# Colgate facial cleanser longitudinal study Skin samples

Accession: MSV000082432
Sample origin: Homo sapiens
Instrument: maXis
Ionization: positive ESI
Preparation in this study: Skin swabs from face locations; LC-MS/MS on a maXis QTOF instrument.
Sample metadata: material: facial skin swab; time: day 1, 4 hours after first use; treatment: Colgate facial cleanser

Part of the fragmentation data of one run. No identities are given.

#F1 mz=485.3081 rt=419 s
{"x": [121.103, 191.111, 217.162, 235.131, 263.045, 275.107, 319.107, 375.170, 376.167, 391.349, 431.237, 432.244, 483.356, 485.309],
 "h": [4, 3, 4, 3, 19, 8, 17, 23, 4, 5, 14, 4, 7, 100]}

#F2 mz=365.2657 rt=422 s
{"x": [97.098, 127.075, 171.118, 192.065, 243.101, 251.044, 318.155, 319.160, 327.173, 327.236, 362.267, 363.212, 363.290, 365.264],
 "h": [4, 4, 4, 3, 3, 5, 4, 4, 4, 3, 3, 4, 4, 100]}

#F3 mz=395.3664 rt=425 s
{"x": [119.082, 123.121, 135.127, 152.023, 159.114, 162.102, 187.162, 188.143, 215.175, 256.215, 377.325, 393.245, 393.275, 393.313],
 "h": [27, 24, 26, 26, 48, 23, 38, 27, 23, 23, 100, 39, 28, 31]}

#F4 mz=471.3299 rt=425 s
{"x": [95.087, 100.113, 113.059, 123.116, 136.064, 175.146, 193.122, 207.170, 278.162, 411.334, 451.349, 455.362, 469.294, 471.334],
 "h": [12, 10, 9, 13, 11, 18, 13, 9, 9, 10, 10, 12, 14, 100]}

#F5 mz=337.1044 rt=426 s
{"x": [94.061, 99.048, 124.086, 149.124, 161.139, 182.135, 222.146, 317.247, 319.245, 335.175, 335.222, 335.247, 335.292, 337.102],
 "h": [6, 6, 6, 5, 7, 9, 6, 5, 6, 9, 5, 16, 5, 100]}

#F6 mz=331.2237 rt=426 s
{"x": [89.057, 95.084, 117.086, 123.117, 149.058, 221.214, 239.237, 240.239, 257.239, 258.248, 313.271, 314.279, 329.233, 331.225],
 "h": [15, 25, 9, 21, 9, 11, 89, 14, 11, 17, 100, 22, 7, 60]}

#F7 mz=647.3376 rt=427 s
{"x": [167.105, 177.109, 195.059, 221.079, 342.188, 347.257, 348.265, 527.389, 528.401, 567.385, 567.449, 645.404, 645.434, 647.341],
 "h": [2, 2, 2, 2, 1, 7, 2, 8, 3, 2, 4, 2, 2, 100]}

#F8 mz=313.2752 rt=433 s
{"x": [83.089, 87.082, 95.089, 97.101, 135.042, 149.058, 161.097, 163.145, 201.174, 255.225, 266.225, 279.235, 311.160, 313.280],
 "h": [5, 9, 9, 7, 6, 5, 7, 7, 5, 7, 5, 6, 21, 100]}

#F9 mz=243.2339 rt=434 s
{"x": [83.090, 95.081, 99.113, 100.074, 101.058, 102.058, 111.121, 115.069, 123.115, 131.104, 189.163, 223.204, 225.146, 243.232],
 "h": [3, 7, 2, 3, 7, 4, 2, 2, 3, 4, 2, 3, 3, 100]}

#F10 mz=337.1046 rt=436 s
{"x": [143.090, 175.124, 195.165, 239.208, 247.200, 257.226, 279.055, 279.230, 291.179, 291.204, 335.197, 335.268, 335.298, 337.106],
 "h": [5, 3, 3, 5, 3, 4, 5, 3, 4, 4, 6, 7, 5, 100]}

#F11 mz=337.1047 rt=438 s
{"x": [119.078, 153.132, 179.069, 197.191, 198.181, 222.125, 223.131, 251.197, 320.276, 321.316, 335.176, 335.227, 335.252, 337.107],
 "h": [3, 3, 3, 5, 2, 3, 3, 3, 3, 4, 3, 9, 14, 100]}

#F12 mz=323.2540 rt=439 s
{"x": [99.083, 107.091, 151.119, 179.118, 217.110, 259.218, 277.188, 277.231, 278.186, 278.208, 278.237, 321.218, 321.241, 323.251],
 "h": [26, 12, 21, 15, 20, 13, 63, 100, 16, 19, 28, 13, 17, 77]}

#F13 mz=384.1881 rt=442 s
{"x": [99.081, 106.068, 131.030, 164.116, 181.087, 211.094, 252.070, 255.121, 272.057, 277.209, 307.311, 359.193, 382.249, 384.193],
 "h": [7, 8, 11, 7, 7, 10, 8, 7, 14, 6, 9, 8, 6, 100]}

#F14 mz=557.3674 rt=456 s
{"x": [143.103, 187.149, 199.107, 227.124, 233.114, 261.138, 277.175, 298.163, 319.137, 320.144, 341.236, 499.377, 555.406, 557.371],
 "h": [2, 2, 2, 2, 3, 2, 2, 2, 12, 2, 2, 3, 5, 100]}

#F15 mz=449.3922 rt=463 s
{"x": [89.062, 97.104, 117.092, 133.093, 134.093, 177.110, 211.235, 221.171, 239.145, 240.148, 283.273, 299.283, 300.326, 447.308],
 "h": [41, 14, 13, 46, 13, 27, 25, 13, 100, 16, 14, 11, 12, 13]}

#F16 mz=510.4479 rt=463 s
{"x": [89.059, 119.089, 133.089, 177.106, 189.163, 196.139, 283.186, 299.301, 449.372, 493.425, 494.380, 494.436, 495.432, 510.445],
 "h": [17, 17, 38, 16, 19, 16, 41, 27, 32, 91, 17, 43, 20, 100]}

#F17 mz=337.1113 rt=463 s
{"x": [119.083, 171.148, 177.154, 179.148, 199.160, 211.151, 211.171, 259.235, 279.255, 303.313, 319.321, 335.190, 335.256, 337.111],
 "h": [6, 7, 9, 6, 11, 5, 9, 6, 5, 7, 9, 6, 32, 100]}

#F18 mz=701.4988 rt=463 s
{"x": [97.055, 99.042, 132.109, 213.127, 221.082, 284.274, 293.191, 399.215, 420.230, 698.472, 699.431, 699.481, 699.545, 701.492],
 "h": [3, 3, 3, 3, 3, 3, 3, 3, 3, 3, 3, 5, 3, 100]}

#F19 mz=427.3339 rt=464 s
{"x": [180.123, 425.318, 427.329],
 "h": [1, 1, 100]}

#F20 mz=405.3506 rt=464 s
{"x": [85.103, 89.059, 107.071, 117.099, 133.089, 134.090, 139.150, 151.098, 164.081, 169.206, 177.116, 195.131, 211.249, 299.309],
 "h": [11, 18, 5, 6, 28, 6, 6, 10, 5, 5, 27, 100, 7, 5]}

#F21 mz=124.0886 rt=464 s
{"x": [123.082, 124.093],
 "h": [9, 100]}

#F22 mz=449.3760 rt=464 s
{"x": [89.063, 133.089, 151.082, 151.110, 177.114, 195.105, 195.127, 201.140, 211.247, 239.153, 269.248, 299.309, 400.365, 447.251],
 "h": [26, 23, 9, 9, 29, 10, 10, 10, 11, 100, 11, 25, 9, 10]}

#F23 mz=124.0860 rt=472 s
{"x": [123.043, 123.970, 124.039, 124.086],
 "h": [4, 4, 15, 100]}

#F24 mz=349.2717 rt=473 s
{"x": [112.089, 165.089, 177.116, 219.095, 253.144, 291.158, 297.051, 309.147, 314.253, 333.203, 344.862, 347.200, 347.251, 349.268],
 "h": [5, 2, 3, 1, 6, 7, 3, 4, 4, 4, 2, 5, 3, 100]}

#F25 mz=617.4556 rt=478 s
{"x": [102.075, 149.060, 165.088, 219.135, 297.245, 317.175, 319.175, 369.308, 599.487, 601.452, 614.401, 614.508, 615.408, 617.461],
 "h": [5, 4, 4, 4, 4, 8, 5, 5, 4, 6, 5, 4, 19, 100]}

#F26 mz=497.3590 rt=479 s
{"x": [89.061, 146.113, 165.051, 195.133, 208.103, 305.193, 311.292, 381.282, 419.377, 460.388, 481.363, 482.399, 495.340, 497.365],
 "h": [20, 20, 26, 48, 20, 20, 72, 21, 22, 20, 25, 25, 56, 100]}

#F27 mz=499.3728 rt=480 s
{"x": [87.046, 99.043, 124.125, 196.130, 217.195, 227.185, 243.094, 267.207, 311.295, 312.298, 419.367, 480.372, 497.367, 499.379],
 "h": [12, 13, 15, 13, 12, 13, 12, 13, 14, 26, 26, 15, 27, 100]}

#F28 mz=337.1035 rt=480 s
{"x": [97.094, 109.093, 125.136, 128.100, 163.114, 181.162, 210.186, 279.248, 294.329, 298.312, 319.305, 321.164, 321.316, 335.222],
 "h": [52, 57, 64, 35, 36, 56, 60, 41, 53, 42, 66, 40, 58, 100]}

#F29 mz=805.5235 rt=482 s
{"x": [153.059, 276.243, 293.217, 310.233, 366.225, 451.211, 521.261, 539.279, 747.519, 790.542, 801.586, 802.537, 803.545, 805.526],
 "h": [3, 2, 2, 2, 2, 2, 3, 2, 5, 2, 2, 5, 7, 100]}

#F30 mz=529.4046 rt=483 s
{"x": [95.047, 149.131, 177.159, 189.161, 217.149, 249.189, 253.218, 263.200, 292.227, 391.330, 409.354, 511.382, 527.334, 529.398],
 "h": [18, 19, 18, 22, 19, 22, 20, 15, 15, 21, 18, 21, 28, 100]}
